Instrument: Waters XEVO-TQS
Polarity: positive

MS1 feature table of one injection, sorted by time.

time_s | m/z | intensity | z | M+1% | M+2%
493 | 164.697 | 2.8e6 | - | - | -
493 | 122.902 | 2.6e6 | - | - | -
493 | 137.815 | 2.2e6 | - | - | -
494 | 112.021 | 3.5e6 | - | - | -
494 | 164.761 | 2.4e6 | - | - | -
497 | 96.084 | 2.9e6 | - | - | -
497 | 526.582 | 2.4e6 | - | - | -
498 | 116.565 | 2.4e6 | - | - | -
499 | 96.276 | 2.9e6 | - | - | -
501 | 364.905 | 2.4e6 | - | - | -
501 | 83.539 | 2.2e6 | - | - | -
502 | 148.696 | 2.3e6 | - | - | -
502 | 154.776 | 2.1e6 | - | - | -
502 | 70.034 | 2.0e6 | - | - | -
504 | 108.949 | 4.3e6 | - | - | -
504 | 143.063 | 3.6e6 | - | - | -
504 | 279.714 | 2.2e6 | - | - | -
504 | 218.717 | 2.0e6 | - | - | -
506 | 143.319 | 2.1e6 | - | - | -
507 | 95.700 | 2.4e6 | - | - | -
507 | 149.144 | 2.0e6 | - | - | -
507 | 154.712 | 2.0e6 | - | - | -
508 | 124.054 | 2.4e6 | - | - | -
509 | 55.696 | 3.0e6 | - | - | -
512 | 83.923 | 3.3e6 | - | - | -
514 | 117.333 | 2.5e6 | - | - | -
514 | 278.370 | 2.2e6 | - | - | -
515 | 57.489 | 2.1e6 | - | - | -
517 | 405.740 | 2.0e6 | - | - | -
519 | 84.051 | 2.4e6 | - | - | -
519 | 405.932 | 2.2e6 | - | - | -
519 | 406.317 | 2.1e6 | - | - | -
519 | 142.551 | 1.9e6 | - | - | -
519 | 279.778 | 1.9e6 | - | - | -
520 | 108.757 | 2.9e6 | - | - | -
520 | 405.676 | 2.4e6 | - | - | -
520 | 148.824 | 2.3e6 | - | - | -
520 | 112.341 | 2.2e6 | - | - | -
520 | 405.997 | 2.1e6 | - | - | -
520 | 140.311 | 2.0e6 | - | - | -
